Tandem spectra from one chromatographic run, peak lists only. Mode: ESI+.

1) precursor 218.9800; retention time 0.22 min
84.081 [2]
84.960 [2]
134.999 [2]
162.994 [3]
172.978 [3]
190.988 [22]
191.989 [2]
200.973 [17]
201.974 [2]
218.983 [100]

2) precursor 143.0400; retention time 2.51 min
59.931 [5]
78.997 [8]
79.018 [3]
84.960 [40]
97.008 [22]
102.013 [11]
102.970 [6]
118.967 [22]
119.968 [3]
120.023 [100]
120.965 [8]

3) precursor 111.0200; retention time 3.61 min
55.935 [14]
68.963 [3]
69.934 [36]
70.942 [43]
70.958 [95]
77.999 [7]
87.004 [30]
88.004 [100]
88.952 [16]
88.968 [38]
89.002 [19]
97.010 [47]
98.007 [7]

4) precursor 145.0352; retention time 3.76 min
62.929 [7]
84.960 [11]
97.008 [9]
103.956 [3]
104.008 [3]
120.965 [5]
121.966 [33]
122.019 [100]

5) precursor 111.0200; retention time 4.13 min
55.055 [7]
55.935 [14]
68.963 [7]
69.934 [36]
70.942 [36]
70.958 [96]
72.938 [3]
77.999 [9]
78.999 [3]
86.973 [3]
87.004 [42]
88.004 [100]
88.953 [11]
88.968 [34]
89.002 [18]
93.070 [3]
97.010 [51]
98.008 [9]

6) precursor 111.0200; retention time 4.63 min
55.055 [5]
55.935 [9]
69.934 [19]
70.942 [30]
70.958 [74]
77.999 [13]
87.004 [56]
88.004 [100]
88.952 [8]
88.968 [26]
89.002 [21]
96.009 [7]
97.009 [44]
98.007 [7]

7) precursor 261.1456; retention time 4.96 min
84.960 [12]
164.862 [5]
237.908 [39]
261.146 [100]

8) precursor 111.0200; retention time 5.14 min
55.055 [5]
55.935 [5]
67.055 [4]
68.058 [3]
69.934 [9]
70.942 [32]
70.958 [39]
72.937 [4]
77.999 [20]
87.004 [100]
88.004 [57]
88.952 [11]
88.968 [12]
89.002 [12]
96.009 [8]
97.009 [26]
98.007 [3]

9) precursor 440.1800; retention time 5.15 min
55.935 [4]
245.047 [100]
259.062 [22]
269.136 [28]
296.131 [5]
301.073 [18]
311.214 [4]
321.345 [4]
331.057 [5]
349.144 [18]
367.157 [9]

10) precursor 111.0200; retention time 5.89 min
55.935 [4]
69.934 [5]
70.942 [22]
70.958 [20]
72.937 [4]
77.999 [17]
87.004 [100]
88.004 [46]
88.952 [7]
88.968 [7]
89.002 [7]
96.009 [9]
97.010 [19]
98.007 [4]

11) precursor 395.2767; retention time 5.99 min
52.898 [1]
52.995 [1]
85.028 [3]
123.082 [1]
170.936 [1]
235.184 [2]
246.824 [2]
395.276 [100]

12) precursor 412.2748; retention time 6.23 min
65.990 [3]
97.026 [3]
169.047 [13]
295.151 [100]
296.154 [41]
346.665 [3]
393.263 [4]

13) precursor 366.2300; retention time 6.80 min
81.070 [3]
96.018 [17]
109.026 [7]
128.007 [4]
153.052 [4]
167.067 [3]
179.068 [21]
179.104 [4]
191.104 [26]
198.001 [3]
209.115 [7]
210.869 [3]
219.135 [3]
221.115 [3]
235.130 [100]
236.134 [28]
277.140 [42]
277.166 [4]
278.145 [18]
327.001 [3]
347.217 [4]
348.225 [5]
366.235 [12]

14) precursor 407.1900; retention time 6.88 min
72.937 [7]
90.947 [6]
331.135 [16]
333.151 [100]
334.154 [19]

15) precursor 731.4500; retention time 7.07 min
184.073 [11]
293.178 [50]
294.085 [8]
311.189 [100]
312.193 [13]
329.199 [14]
367.215 [41]

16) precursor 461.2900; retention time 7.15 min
317.209 [26]
318.211 [6]
373.236 [10]
461.287 [100]

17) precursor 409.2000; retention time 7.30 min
72.937 [4]
237.057 [4]
255.066 [4]
283.115 [3]
331.135 [8]
333.151 [23]
334.159 [3]
335.166 [100]
336.169 [11]
409.205 [5]

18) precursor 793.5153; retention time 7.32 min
132.032 [3]
184.073 [6]
291.059 [3]
319.194 [100]
320.199 [4]
337.205 [69]
352.269 [5]
360.220 [4]
393.231 [44]
439.239 [8]

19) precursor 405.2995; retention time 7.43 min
67.055 [16]
81.070 [15]
93.070 [9]
95.086 [42]
105.070 [10]
107.086 [8]
109.101 [29]
117.070 [7]
119.085 [15]
121.101 [32]
131.085 [15]
133.102 [33]
135.116 [14]
145.101 [15]
147.116 [8]
149.132 [8]
159.117 [27]
161.133 [16]
163.923 [7]
173.132 [14]
175.148 [29]
177.127 [7]
201.162 [23]
213.165 [8]
295.241 [14]
313.252 [50]
332.176 [11]
405.297 [100]

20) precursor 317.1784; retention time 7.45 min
56.893 [2]
56.965 [3]
59.949 [3]
172.176 [4]
230.799 [3]
317.178 [100]

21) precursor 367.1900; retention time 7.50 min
53.065 [4]
109.101 [6]
116.972 [29]
116.984 [13]
131.000 [9]
134.925 [5]
143.000 [7]
145.016 [9]
158.104 [5]
158.995 [24]
173.011 [49]
174.990 [41]
177.006 [26]
185.010 [12]
187.026 [6]
189.006 [44]
191.021 [7]
199.026 [9]
203.021 [9]
273.786 [5]
285.135 [24]
302.148 [6]
303.147 [100]
304.147 [9]
309.943 [5]
321.157 [72]

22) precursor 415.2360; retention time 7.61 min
56.985 [4]
66.901 [4]
131.001 [4]
186.165 [4]
295.193 [20]
313.205 [100]
314.210 [6]
331.215 [36]
342.857 [5]
369.229 [6]
415.239 [8]

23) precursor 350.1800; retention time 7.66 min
55.935 [4]
70.958 [3]
72.937 [9]
90.948 [5]
235.131 [5]
249.145 [6]
255.068 [3]
305.119 [9]
307.135 [45]
308.141 [7]
309.150 [100]
310.154 [8]
325.145 [8]
327.161 [74]
328.166 [7]
350.179 [5]

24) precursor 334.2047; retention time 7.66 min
56.965 [3]
293.178 [52]
311.188 [100]
312.194 [8]
329.201 [7]

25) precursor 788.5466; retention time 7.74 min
65.911 [3]
86.097 [5]
181.879 [3]
184.073 [100]
200.033 [4]
231.901 [3]
321.211 [17]
339.221 [29]
395.243 [7]
422.373 [5]
485.953 [4]
684.405 [5]
685.905 [5]

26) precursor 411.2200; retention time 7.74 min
55.935 [5]
72.937 [8]
90.948 [5]
146.974 [9]
333.150 [13]
335.166 [48]
336.171 [12]
337.182 [100]
338.185 [10]
353.179 [7]
355.193 [67]
356.198 [8]
378.210 [4]
411.220 [9]

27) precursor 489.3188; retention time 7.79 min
67.022 [5]
73.953 [5]
114.139 [6]
173.116 [12]
275.927 [7]
317.208 [32]
337.220 [6]
373.237 [12]
414.909 [7]
489.319 [100]

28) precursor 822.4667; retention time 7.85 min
62.982 [9]
88.997 [28]
162.907 [5]
184.073 [17]
327.227 [100]
328.231 [4]
430.174 [18]
444.152 [3]
822.462 [8]

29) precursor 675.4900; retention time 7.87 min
81.070 [5]
135.882 [4]
158.112 [5]
243.187 [5]
278.694 [5]
316.360 [5]
319.194 [97]
320.201 [5]
321.209 [43]
337.205 [100]
338.208 [7]
339.221 [86]
375.894 [5]
395.245 [6]
461.683 [5]
481.754 [5]
646.068 [6]
668.471 [5]

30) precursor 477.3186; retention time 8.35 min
86.097 [7]
100.017 [6]
139.037 [13]
155.806 [7]
163.016 [7]
339.292 [11]
477.318 [100]

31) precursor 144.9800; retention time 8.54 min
62.929 [22]
103.955 [12]
121.966 [100]
144.982 [5]

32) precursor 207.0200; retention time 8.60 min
113.963 [3]
115.964 [100]
116.972 [4]
133.974 [29]
156.990 [3]
165.991 [6]
184.001 [10]

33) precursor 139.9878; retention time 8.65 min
57.935 [17]
72.937 [3]
74.097 [8]
98.961 [9]
116.972 [100]
139.988 [4]

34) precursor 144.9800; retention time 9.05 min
62.929 [20]
103.955 [11]
121.966 [100]
144.982 [4]

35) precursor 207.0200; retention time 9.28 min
113.964 [5]
115.964 [100]
116.972 [5]
133.975 [25]
156.991 [3]
165.991 [6]
184.001 [11]

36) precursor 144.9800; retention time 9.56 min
62.929 [20]
103.955 [13]
121.966 [100]
144.982 [4]

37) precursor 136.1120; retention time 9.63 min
121.089 [3]
136.112 [100]

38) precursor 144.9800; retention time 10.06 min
62.929 [21]
103.956 [11]
121.966 [100]
144.982 [4]

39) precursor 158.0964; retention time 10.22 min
90.977 [12]
99.042 [5]
102.091 [8]
117.959 [7]
121.845 [5]
158.096 [100]

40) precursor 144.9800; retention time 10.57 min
62.929 [20]
103.955 [12]
121.966 [100]
144.982 [4]

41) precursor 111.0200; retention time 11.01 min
59.394 [13]
70.065 [100]

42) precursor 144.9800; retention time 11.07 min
62.929 [21]
103.955 [12]
121.966 [100]
144.982 [5]

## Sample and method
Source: Mus musculus
Acquired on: Q Exactive
Extract: methanol-water (1:1)
Method: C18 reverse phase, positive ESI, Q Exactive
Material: vagina
Sex: female
Project: ABX 3D Mouse Plates 17-21
Tags: Antibiotics, mouse models
Repository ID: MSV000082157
